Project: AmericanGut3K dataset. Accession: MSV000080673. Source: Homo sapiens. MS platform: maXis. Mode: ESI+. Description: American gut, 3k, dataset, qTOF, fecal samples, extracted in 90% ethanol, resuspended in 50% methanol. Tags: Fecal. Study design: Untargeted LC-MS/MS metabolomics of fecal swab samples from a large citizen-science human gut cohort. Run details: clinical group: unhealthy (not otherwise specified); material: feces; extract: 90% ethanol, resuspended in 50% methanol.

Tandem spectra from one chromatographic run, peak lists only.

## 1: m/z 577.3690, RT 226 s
133.086 999
571.335 878
193.049 672
89.059 632
177.113 501
568.857 408
569.350 360
166.090 322
577.364 302
149.024 254
232.133 239
144.076 231
221.139 231
563.269 206

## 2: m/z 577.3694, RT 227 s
133.085 999
89.059 990
193.051 481
571.330 456
177.111 387
571.833 262
237.077 259
210.118 222
563.261 206
103.042 187
166.090 175
221.140 175
572.351 169
568.844 165

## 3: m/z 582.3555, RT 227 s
133.085 999
89.059 772
177.113 750
221.139 364
199.123 293
155.099 259
243.151 242
265.164 226
146.094 161
579.844 137
193.051 127
580.350 123
178.112 94
210.116 88

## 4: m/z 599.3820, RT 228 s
89.059 999
133.088 910
593.341 656
599.382 578
177.112 498
590.870 452
591.373 381
597.313 372
254.143 332
221.137 298
594.354 278
320.182 269
232.132 240
593.849 226

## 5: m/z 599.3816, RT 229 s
133.084 999
89.060 583
177.112 363
590.865 363
599.383 270
295.687 259
103.040 256
591.381 217
593.837 212
597.323 143
210.109 138
593.342 138
298.186 132
166.089 127

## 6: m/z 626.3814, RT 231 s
623.032 999
624.033 273
133.086 159
177.113 131
89.059 116
221.137 76
541.008 69
624.377 58
622.033 49
623.875 41
199.127 37
265.164 34
243.155 29
309.189 29

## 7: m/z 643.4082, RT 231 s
133.086 999
89.057 643
643.406 524
634.896 462
177.112 371
637.373 301
144.077 249
637.869 249
254.142 205
221.140 202
232.127 171
626.890 153
626.371 127
199.088 122

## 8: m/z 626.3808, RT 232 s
623.033 999
624.034 346
89.059 114
133.084 91
177.111 80
541.011 76
622.031 55
221.140 48
478.986 42
331.953 41
243.150 36
246.919 32
155.097 31
540.004 31

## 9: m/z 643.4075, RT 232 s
133.086 999
89.058 892
637.367 537
221.140 521
265.161 408
188.101 365
177.110 322
243.151 322
298.171 285
635.907 269
113.057 247
634.891 236
528.062 226
641.000 220

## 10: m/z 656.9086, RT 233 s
133.084 999
89.060 620
177.111 612
221.141 370
87.042 276
656.901 224
166.086 177
655.340 177
620.976 141
210.120 134
90.061 132
232.129 130
188.103 116
134.090 110

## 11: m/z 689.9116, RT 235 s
689.908 999
687.426 565
89.058 511
177.113 345
681.390 283
678.915 274
144.076 245
131.068 231
102.066 200
133.081 171
166.090 166
687.288 160
687.938 160
687.910 154

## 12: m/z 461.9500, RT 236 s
133.084 999
89.059 877
177.111 766
102.068 250
146.094 213
155.100 210
80.055 208
124.083 201
199.126 180
221.142 131
87.043 77
188.107 77
210.115 69
90.063 68

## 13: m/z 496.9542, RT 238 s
89.060 999
133.085 760
414.337 541
166.091 406
396.325 370
144.077 312
494.287 306
491.960 272
405.208 229
177.112 223
221.136 205
495.295 186
233.070 183
195.090 162

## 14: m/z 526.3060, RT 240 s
133.085 999
89.058 887
177.112 717
166.095 460
188.100 191
265.147 165
144.026 145
276.155 145
254.138 142
174.076 127
393.211 127
233.800 122
168.108 109
219.112 109

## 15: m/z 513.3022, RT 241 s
133.085 999
89.059 862
177.113 456
188.101 287
155.100 215
102.068 191
166.092 189
124.079 179
143.101 148
144.084 148
199.121 142
265.164 140
221.264 127
87.043 106

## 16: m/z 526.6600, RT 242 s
133.085 999
89.059 571
177.111 571
146.094 409
144.078 376
232.126 324
166.089 255
124.080 252
243.145 250
80.055 241
168.108 211
298.165 181
102.067 170
188.108 165

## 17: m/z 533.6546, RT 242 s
133.085 999
89.059 712
177.112 460
199.123 189
188.105 184
155.097 172
221.142 172
146.094 160
166.090 150
80.054 118
168.115 100
232.127 96
102.068 95
90.062 82

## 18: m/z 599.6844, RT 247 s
133.087 999
177.114 601
89.059 574
146.092 449
594.027 290
124.084 273
592.691 256
599.681 228
593.019 225
210.117 221
188.100 214
232.124 207
353.224 204
203.065 166

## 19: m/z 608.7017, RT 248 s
133.085 999
177.114 571
89.059 322
221.138 310
102.067 290
155.098 278
124.081 271
606.343 197
199.131 185
358.178 140
87.042 125
80.051 117
243.154 112
210.115 102

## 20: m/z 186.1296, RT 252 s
163.115 999
181.127 470
127.092 306
186.132 292
145.103 263
75.025 74
181.098 64
145.938 55
182.127 48
136.955 42
103.054 40
136.928 34
121.099 32
161.972 32

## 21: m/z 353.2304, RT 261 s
353.230 999
195.137 44
159.119 37
331.301 36
339.998 36
188.131 35
277.226 35
149.137 34
152.085 33
99.117 32
351.217 32
123.095 31
130.121 31
185.044 31

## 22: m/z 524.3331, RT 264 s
524.338 999
89.060 222
464.075 77
466.127 68
280.111 66
255.140 65
369.172 60
506.145 58
193.985 54
206.778 54
87.046 50
133.078 50
373.030 50
478.001 50

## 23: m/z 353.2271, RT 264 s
353.232 999
147.092 76
99.080 62
130.124 62
99.042 60
135.113 60
145.105 58
270.789 58
293.145 58
129.068 53
336.186 53
251.123 49
336.241 49
338.266 49

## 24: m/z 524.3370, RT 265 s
524.335 999
177.111 171
190.114 137
133.087 134
124.077 122
265.170 120
245.141 110
295.821 105
381.702 103
285.190 88
166.094 83
179.099 83
279.818 83
522.305 83

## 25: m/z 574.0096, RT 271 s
89.060 999
133.085 916
177.111 803
188.104 486
102.068 457
124.082 394
146.094 386
166.091 348
80.054 330
210.111 326
221.138 257
155.096 233
168.108 216
144.078 202

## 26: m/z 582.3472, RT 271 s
133.085 999
89.060 748
177.113 451
166.090 289
124.081 256
80.054 232
221.132 229
146.098 189
102.064 187
168.109 187
210.116 165
254.142 165
190.125 155
178.113 140

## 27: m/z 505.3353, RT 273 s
505.336 999
177.113 137
133.085 115
155.100 73
89.061 66
283.355 47
128.047 40
503.311 38
207.055 36
265.166 36
124.083 36
375.157 33
250.828 32
166.096 31

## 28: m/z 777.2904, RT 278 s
777.292 999
773.340 177
431.707 123
386.100 115
199.119 110
512.587 107
681.872 104
770.324 104
353.017 99
422.284 99
396.225 97
221.145 94
637.084 89
701.925 89

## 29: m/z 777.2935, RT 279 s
777.293 999
89.059 197
133.091 153
578.827 109
193.050 106
412.094 88
153.094 83
681.640 83
168.106 78
611.231 78
260.161 73
351.246 73
775.369 73
393.726 70

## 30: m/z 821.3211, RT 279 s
821.322 999
463.251 101
265.172 92
385.132 78
342.078 64
386.091 63
817.296 61
304.189 59
346.221 59
753.644 55
429.111 53
818.390 53
292.977 50
372.700 50

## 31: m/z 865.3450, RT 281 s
865.345 999
551.057 80
431.150 78
580.270 76
90.063 72
861.376 67
816.112 65
243.156 61
386.094 61
89.060 59
834.725 59
477.441 57
495.047 57
809.142 57

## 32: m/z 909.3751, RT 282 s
909.378 999
133.086 108
155.096 88
430.118 83
678.965 80
313.971 77
524.322 77
545.004 75
508.276 72
237.073 70
473.129 70
225.168 65
817.324 65
847.534 65

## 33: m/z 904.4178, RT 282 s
385.091 999
904.421 524
193.048 481
89.059 376
473.144 234
901.437 234
166.093 222
816.868 216
560.201 210
852.989 210
131.001 197
851.020 173
395.160 160
486.794 160

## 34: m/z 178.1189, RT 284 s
178.122 999
119.048 249
133.097 67
98.954 50
167.023 45
91.061 41
169.009 38

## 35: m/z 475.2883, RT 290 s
475.287 999
472.346 170
473.341 167
454.185 153
374.316 147
446.336 143
448.126 133
149.134 109
257.128 106
303.110 99
198.067 95
409.491 95
447.906 95
392.348 92

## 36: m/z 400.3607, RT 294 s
400.358 999
398.341 160
377.005 61
355.998 45
332.944 38
195.032 36
382.014 33
392.733 32
149.026 30
345.996 30
170.970 29
398.226 28
134.012 28
204.091 28

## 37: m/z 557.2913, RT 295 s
557.296 999
291.224 317
131.069 136
221.116 136
469.198 127
164.922 107
554.295 107
445.266 101
283.142 98
491.371 98
207.170 95
222.091 89
292.234 89
247.043 83

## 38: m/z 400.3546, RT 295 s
400.356 999
398.343 319
120.086 46
281.173 38
387.009 38
188.930 37
214.129 37
333.954 36
271.161 34
377.000 34
171.065 33
377.999 30
251.049 28
160.996 27

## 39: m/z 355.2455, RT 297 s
355.246 999
353.242 103
136.164 57
263.163 55
245.085 53
147.064 51
179.105 51
173.112 50
95.019 48
178.008 48
260.137 48
263.139 45
284.972 41
320.106 41

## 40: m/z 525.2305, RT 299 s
525.236 999
131.084 155
145.104 145
420.161 139
489.378 129
505.209 129
349.173 122
265.175 119
456.396 115
219.031 112
476.220 109
523.328 109
199.016 105
345.169 105

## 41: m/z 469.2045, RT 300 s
469.200 999
467.231 247
409.180 175
467.159 166
467.288 109
294.678 106
84.079 100
231.183 100
189.129 98
101.060 95
347.174 95
414.315 95
466.240 95
88.044 92

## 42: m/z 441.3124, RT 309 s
441.315 999
423.303 340
396.238 140
203.180 134
137.098 102
263.177 99
277.016 95
87.046 89
146.104 86
147.118 86
439.280 86
152.150 83
178.128 83
331.201 83

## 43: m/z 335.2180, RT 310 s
335.220 999
179.146 118
197.153 90
319.236 86
333.291 82
333.193 81
308.899 77
242.249 71
124.112 60
235.770 56
135.079 47
163.145 47
196.141 47
277.004 47

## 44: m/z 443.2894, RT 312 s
443.288 999
343.133 279
441.208 193
398.188 160
245.013 115
147.108 105
383.171 102
236.217 95
149.015 88
412.697 88
182.052 85
325.201 85
417.158 85
441.294 85

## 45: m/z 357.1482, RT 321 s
357.147 999
331.189 83
288.928 70
171.086 66
286.191 64
355.130 64
77.005 62
355.252 60
229.085 57
131.087 55
315.192 55
333.187 51
337.231 51
296.255 47

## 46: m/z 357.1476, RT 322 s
357.145 999
355.273 110
355.236 97
111.115 88
297.178 88
141.129 80
85.099 78
206.010 78
124.084 73
95.019 71
275.146 68
332.204 68
333.296 63
314.176 61

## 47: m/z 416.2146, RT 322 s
119.086 999
135.079 194
281.141 59
120.088 54
416.214 54
130.053 48
145.103 46
357.142 37
103.043 35
252.211 32
119.058 29
121.102 27
203.150 27
391.143 27

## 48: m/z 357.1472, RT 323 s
357.147 999
121.100 87
307.270 85
119.050 82
339.237 82
248.193 77
147.047 75
337.180 72
314.300 70
175.111 67
100.062 65
157.030 62
197.131 62
213.131 62

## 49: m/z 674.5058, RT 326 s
674.514 999
175.130 421
657.473 368
117.088 237
359.214 215
89.061 210
629.891 206
349.276 202
357.147 193
543.874 184
291.223 175
358.164 171
658.474 171
359.137 153

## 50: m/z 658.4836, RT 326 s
175.132 999
233.173 552
117.089 462
101.095 154
292.224 148
343.139 145
349.249 121
218.133 115
176.149 109
325.247 106
353.169 94
656.338 94
116.933 91
145.101 91

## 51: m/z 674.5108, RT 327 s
357.145 999
359.140 682
233.169 597
117.092 585
657.469 524
467.545 451
111.118 414
501.228 402
385.165 353
343.129 329
375.159 305
437.241 305
661.155 305
133.084 280

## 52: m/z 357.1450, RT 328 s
357.148 999
210.873 94
221.151 90
164.989 80
199.139 72
179.039 69
159.050 67
348.226 67
77.003 65
81.030 61
314.193 59
298.068 57
332.211 57
332.266 57

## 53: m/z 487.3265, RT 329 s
487.321 999
293.215 155
315.192 107
95.088 104
392.292 104
426.139 104
444.155 102
175.147 94
353.224 94
421.132 94
442.186 94
428.210 86
446.279 86
404.174 84

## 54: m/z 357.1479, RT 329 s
357.145 999
332.204 104
185.040 65
197.067 65
205.111 60
341.254 60
355.303 60
198.151 52
322.075 48
338.299 45
86.105 41
257.139 39
339.236 39
272.136 37

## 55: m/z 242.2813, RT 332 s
85.101 999
83.082 828
209.131 742
222.099 657
137.058 542

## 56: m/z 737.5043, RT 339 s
737.508 999
183.115 164
540.322 158
411.246 152
735.384 148
171.110 139
735.418 136
437.189 127
155.056 102
702.144 93
734.297 93
294.183 90
601.377 87
658.379 87

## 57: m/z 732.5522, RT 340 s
732.549 999
729.413 962
175.132 877
625.250 646
81.069 634
729.329 560
117.093 451
727.342 451
713.358 439
89.058 426
349.165 426
367.213 402
228.150 366
435.174 366

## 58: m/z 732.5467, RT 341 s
732.546 999
729.418 323
131.069 317
117.082 245
188.151 177
358.216 177
421.145 172
133.085 166
251.188 166
657.336 166
155.097 156
345.171 156
540.165 156
299.238 151

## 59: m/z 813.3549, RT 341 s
813.355 999
753.329 237
251.182 201
693.344 151
109.046 101
403.210 93
184.073 86
485.102 86
810.532 81
761.514 79
752.366 77
811.349 77
359.228 74
576.278 72

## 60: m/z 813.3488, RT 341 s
813.356 999
811.375 268
753.317 207
573.259 163
184.074 151
423.734 139
185.139 114
131.084 105
183.098 105
604.320 105
750.876 105
752.346 105
163.109 99
751.393 92

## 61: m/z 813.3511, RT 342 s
813.357 999
753.352 183
811.367 178
251.185 117
693.319 113
311.198 101
195.115 97
357.140 97
752.374 97
371.223 94
145.099 82
243.138 78
751.362 78
155.090 76

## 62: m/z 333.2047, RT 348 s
333.202 999
227.200 80
331.151 72
273.057 65
331.340 62
331.201 58
207.131 55
292.192 53
289.214 48
299.188 48
257.205 38
261.144 38
260.088 37
207.068 35

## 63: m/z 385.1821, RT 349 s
385.181 999
151.073 127
129.070 96
383.269 89
81.069 82
216.189 76
191.176 72
240.140 69
370.357 65
382.918 65
300.185 62
342.184 62
175.126 55

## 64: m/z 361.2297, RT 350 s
213.142 999
143.054 836
324.254 720
345.287 720
359.216 720
221.112 674
277.210 674
343.219 651
286.138 604
341.259 558
245.144 511
265.139 511
163.098 488
343.311 488

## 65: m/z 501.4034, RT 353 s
501.408 999
145.133 276
415.171 165
433.199 152
147.119 118
438.196 118
416.189 103
381.250 96
456.207 88
128.109 77
451.217 75
373.179 73
463.175 71
254.021 68

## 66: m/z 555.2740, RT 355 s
555.279 999
553.295 161
435.231 155
495.264 133
375.210 130
261.146 119
236.149 117
522.730 105
268.083 97
89.055 89
280.001 89
553.408 89
331.174 86
164.110 83

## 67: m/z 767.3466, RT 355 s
767.354 999
707.314 187
251.046 138
231.141 135
704.896 135
613.703 124
763.325 118
746.455 115
765.398 109
764.104 104
222.140 101
407.215 101
709.401 101
566.609 98

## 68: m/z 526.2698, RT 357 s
526.266 999
465.246 486
405.229 356
345.204 299
524.293 256
523.286 206
406.226 167
147.117 163
466.248 139
204.184 128
203.180 122
346.210 106
463.263 97
467.253 91

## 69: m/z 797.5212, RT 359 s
795.542 999
797.525 632
795.417 66
793.575 57
735.350 36
795.625 34
381.238 31
345.173 28
759.822 28
131.083 27
463.229 27
795.337 27
143.018 26
275.242 25

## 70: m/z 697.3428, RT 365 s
697.345 999
695.357 387
638.323 240
395.258 198
635.335 150
385.179 142
637.326 139
517.268 134
294.822 120
576.330 120
340.221 115
575.283 107
397.230 99
93.068 93

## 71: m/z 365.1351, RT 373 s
365.136 999
129.075 101
303.184 85
289.176 83
233.918 75
89.060 72
159.120 69
223.205 69
123.120 67
243.071 67
329.247 61
127.061 56
145.102 56
363.159 56

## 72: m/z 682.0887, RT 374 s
682.087 999
89.059 795
133.085 669
291.234 295
333.218 286
680.452 265
680.103 260
87.043 256
311.206 239
144.079 237
177.111 235
680.398 230
147.085 197
363.175 197

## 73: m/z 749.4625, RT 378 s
746.970 999
747.476 704
133.084 283
89.059 228
221.138 167
177.113 163
247.207 125
291.230 97
243.151 89
144.077 85
451.225 75
738.947 64
166.095 63
738.452 62

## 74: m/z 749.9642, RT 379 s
747.474 999
746.972 914
133.085 348
747.971 318
89.059 244
177.113 165
221.137 119
247.207 102
291.232 96
175.096 83
451.233 70
87.043 69
165.090 67
166.090 54

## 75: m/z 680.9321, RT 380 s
680.931 999
133.085 305
177.112 250
89.058 195
678.958 180
678.454 163
672.420 152
221.138 141
247.206 138
672.916 124
291.229 110
669.947 76
199.126 71
166.092 67

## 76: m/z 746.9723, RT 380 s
746.973 999
89.058 261
133.088 250
745.000 249
744.499 229
177.114 169
291.234 131
738.457 130
121.063 108
147.079 91
247.205 90
155.100 86
87.043 84
227.199 82

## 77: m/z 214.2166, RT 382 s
214.214 999
167.083 85
190.112 77
85.102 69
131.937 56
169.106 56
172.088 51

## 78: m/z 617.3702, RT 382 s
617.370 999
614.891 347
540.006 296
615.395 263
331.953 199
133.086 158
393.972 152
558.012 147
287.947 139
477.989 139
475.993 133
245.938 130
89.058 130
455.989 118

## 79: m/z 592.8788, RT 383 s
592.882 999
133.086 465
584.362 445
89.059 429
221.138 260
291.228 253
177.113 222
584.863 158
590.397 137
232.134 127
85.100 119
582.898 105
188.106 87
518.812 86

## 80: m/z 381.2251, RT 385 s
381.227 999
321.203 146
322.201 115
261.186 107
379.206 82
151.155 80
205.102 67
363.270 67
114.091 62
186.923 58
204.883 58
281.203 58
223.108 55
241.110 55

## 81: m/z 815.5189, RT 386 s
815.512 999
812.428 41
813.020 38
811.552 27
133.083 26
812.568 24
729.398 19
419.225 16
812.517 16
227.124 15
743.426 15
813.424 15
813.556 15
507.830 14

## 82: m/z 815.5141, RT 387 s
815.512 999
811.565 56
812.413 54
812.569 30
133.084 25
729.416 25
813.030 23
811.397 23
813.551 23
813.422 23
691.369 21
184.074 20
375.199 20
730.418 19

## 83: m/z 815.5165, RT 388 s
815.512 999
811.560 58
811.413 51
89.059 46
184.074 40
811.460 30
812.426 26
133.086 23
347.172 20
751.385 20
366.206 18
186.088 18
88.050 17
214.116 17

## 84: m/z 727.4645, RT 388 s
727.461 999
725.372 245
665.357 55
724.508 37
725.455 29
724.390 27
724.961 26
605.335 25
723.490 23
545.310 16
641.353 16
725.514 12
606.341 11
664.366 11

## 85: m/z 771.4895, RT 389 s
397.272 999
771.485 604
398.275 262
399.284 27

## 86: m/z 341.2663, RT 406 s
341.267 999
307.241 26
199.864 22
339.201 22
95.081 21
85.078 18
154.940 18
237.160 18
95.009 18
271.858 18
299.271 18
325.138 17
135.122 16
323.141 16

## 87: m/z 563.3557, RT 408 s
563.361 999
221.137 145
133.086 137
560.883 132
89.060 129
177.111 128
155.102 101
561.373 101
254.138 78
561.406 75
232.137 72
315.290 71
552.369 70
553.378 67

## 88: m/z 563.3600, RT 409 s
563.358 999
133.085 237
177.110 198
561.390 172
89.059 171
560.885 165
188.104 138
552.877 127
424.321 88
552.369 82
561.329 75
155.097 62
461.773 62
210.114 57

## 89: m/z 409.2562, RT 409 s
409.256 999
256.108 121
407.353 121
86.096 115
407.277 112
210.883 93
247.203 90
108.089 87
274.174 84
175.132 78
289.264 74
343.229 71
373.685 71
165.048 68

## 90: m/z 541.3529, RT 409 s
541.346 999
232.134 267
133.085 236
199.126 166
177.112 158
89.058 156
538.871 93
221.141 90
85.102 81
289.164 79
539.372 72
87.045 71
166.089 71
286.118 65

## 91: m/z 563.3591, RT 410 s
563.366 999
133.086 198
552.371 172
424.327 167
89.061 159
561.399 151
560.888 144
560.401 139
177.107 121
561.322 113
552.874 108
419.220 103
561.203 95
87.980 92
